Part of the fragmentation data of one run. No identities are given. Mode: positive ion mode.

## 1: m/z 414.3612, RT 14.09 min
(117.0575) 8
(167.0742) 6
(172.1104) 11
(186.8887) 6
(205.0886) 8
(239.9495) 6
(276.1529) 6
(295.2645) 8
(314.1447) 7
(327.1967) 6
(337.7069) 6
(357.1978) 6
(367.2470) 6
(370.1653) 6
(396.2873) 6
(398.3278) 6
(412.3137) 11
(414.3632) 100

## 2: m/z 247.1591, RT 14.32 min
(93.0667) 11
(106.0712) 8
(107.0610) 8
(124.0829) 100
(125.0894) 12
(126.9882) 9
(127.9284) 13
(145.0728) 10
(148.0822) 15
(165.1085) 10
(169.0884) 11
(173.0139) 8
(173.0740) 12
(173.1289) 10
(179.1408) 9
(187.0860) 9
(207.1134) 10
(231.1607) 10

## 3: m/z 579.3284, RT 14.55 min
(138.9050) 13
(151.9783) 12
(158.9797) 15
(184.9762) 25
(188.9033) 12
(194.9920) 13
(196.0982) 14
(216.9117) 13
(217.0702) 12
(219.1339) 13
(221.8345) 13
(345.1818) 12
(373.2163) 14
(465.0725) 15
(559.3121) 13
(576.4065) 18
(577.4091) 18
(579.3276) 100

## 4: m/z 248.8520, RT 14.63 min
(107.0550) 10
(115.9556) 5
(124.0833) 100
(125.0870) 7
(134.0931) 15
(148.0343) 6
(148.0794) 23
(163.0935) 9
(165.1069) 9
(183.0615) 11
(189.1025) 6
(189.1216) 9
(191.0921) 6
(202.1367) 8
(208.1436) 7
(235.0641) 6

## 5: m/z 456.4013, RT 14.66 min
(116.0485) 9
(158.9617) 8
(162.0409) 7
(203.1692) 8
(212.0761) 8
(215.0361) 8
(233.1628) 7
(255.0456) 8
(268.1194) 7
(276.9958) 8
(306.2431) 10
(321.2336) 8
(325.2143) 8
(341.1965) 7
(341.2369) 8
(383.3438) 9
(398.2079) 8
(456.4031) 100

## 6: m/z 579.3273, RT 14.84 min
(86.9641) 16
(172.0046) 12
(176.0612) 11
(210.9856) 14
(218.0834) 13
(226.9485) 10
(237.0970) 10
(311.0403) 12
(315.1785) 10
(327.2188) 21
(328.2101) 12
(346.2293) 12
(373.2169) 11
(401.1792) 11
(407.1092) 11
(577.3865) 10
(577.5203) 10
(579.3252) 100

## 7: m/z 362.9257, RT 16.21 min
(142.0643) 10
(158.9641) 100
(169.0548) 10
(170.9702) 9
(191.0301) 11
(195.0179) 8
(205.0025) 12
(214.8805) 12
(226.9522) 29
(227.0264) 11
(254.8613) 8
(266.0500) 8
(271.2302) 8
(282.1442) 10
(292.1852) 15
(334.1920) 8
(361.1055) 9
(361.1423) 21

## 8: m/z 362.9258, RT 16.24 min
(65.9628) 7
(116.0528) 8
(124.0835) 9
(158.9644) 100
(159.0629) 10
(164.1953) 8
(196.0894) 10
(215.0470) 8
(226.9536) 28
(227.9553) 9
(245.0475) 8
(254.0149) 10
(264.2733) 9
(301.1658) 7
(360.1247) 8
(360.3884) 9
(361.1460) 12
(361.3060) 9

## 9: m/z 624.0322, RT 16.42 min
(331.9525) 2
(351.9597) 1
(393.9680) 4
(413.9761) 2
(415.9719) 2
(455.9865) 2
(475.9912) 3
(477.9888) 5
(540.0054) 11
(541.0072) 2
(558.0142) 4
(622.0292) 100
(624.0319) 2

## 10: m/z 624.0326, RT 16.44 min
(289.9424) 1
(331.9523) 2
(351.9590) 1
(393.9689) 3
(413.9759) 2
(415.9700) 2
(455.9857) 2
(475.9925) 3
(477.9887) 6
(540.0049) 12
(541.0071) 1
(558.0156) 4
(622.0287) 100
(624.0322) 2

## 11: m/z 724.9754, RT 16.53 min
(176.1127) 13
(213.0805) 14
(335.1296) 12
(418.2331) 13
(582.0136) 30
(598.2272) 13
(602.0337) 17
(622.0171) 27
(665.0007) 12
(681.9557) 20
(682.9484) 13
(683.9415) 15
(701.9569) 100
(702.9692) 20
(703.9597) 42
(704.9689) 14
(712.0406) 14
(713.9481) 14

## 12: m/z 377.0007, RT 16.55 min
(114.9237) 27
(115.9588) 100
(133.9672) 29
(191.1443) 20
(204.9709) 24
(212.9090) 19
(218.8673) 18
(229.9285) 24
(245.8316) 18
(246.9893) 17
(254.9323) 18
(265.9378) 17
(288.7631) 18
(295.1927) 25
(310.9750) 19
(313.2099) 32
(319.2031) 21
(335.1624) 39

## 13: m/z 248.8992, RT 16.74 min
(112.9008) 11
(113.9618) 25
(114.9640) 9
(115.9587) 100
(123.8330) 9
(131.9721) 8
(133.9697) 18
(137.9667) 11
(148.0881) 16
(156.8879) 13
(158.8593) 8
(174.8979) 13
(181.0077) 9
(186.9199) 10
(195.1507) 11
(201.9313) 9
(208.9541) 9
(215.8866) 9

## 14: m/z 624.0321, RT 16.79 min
(289.9406) 1
(331.9528) 1
(351.9578) 1
(393.9688) 3
(413.9762) 2
(415.9709) 2
(455.9861) 3
(475.9911) 3
(477.9864) 5
(540.0040) 11
(541.0062) 2
(558.0142) 4
(622.0286) 100
(624.0317) 3

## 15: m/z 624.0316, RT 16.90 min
(331.9525) 2
(351.9586) 1
(393.9685) 3
(413.9752) 2
(415.9699) 2
(455.9850) 3
(457.9806) 1
(475.9920) 3
(477.9869) 5
(540.0039) 11
(541.0057) 1
(558.0146) 4
(622.0284) 100
(624.0306) 2

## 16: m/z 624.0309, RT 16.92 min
(289.9411) 1
(331.9519) 2
(351.9568) 1
(393.9696) 3
(413.9743) 2
(415.9702) 2
(455.9855) 3
(475.9911) 2
(477.9870) 5
(540.0038) 11
(541.0049) 2
(558.0134) 4
(622.0284) 100
(624.0306) 2

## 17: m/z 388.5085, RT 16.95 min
(113.9610) 21
(115.9590) 100
(133.9734) 19
(141.9558) 19
(163.0479) 14
(183.9521) 22
(227.9264) 18
(247.9237) 27
(248.9141) 19
(271.9309) 15
(271.9632) 14
(277.9057) 17
(293.8311) 18
(298.9752) 20
(307.1410) 22
(316.9829) 24
(353.9519) 14
(373.9628) 20

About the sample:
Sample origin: Homo sapiens
Instrument: maXis
Preparation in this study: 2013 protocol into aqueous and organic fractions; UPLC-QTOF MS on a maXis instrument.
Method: aqueous extract, maXis
Material: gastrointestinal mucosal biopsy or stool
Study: Human dataset
Accession: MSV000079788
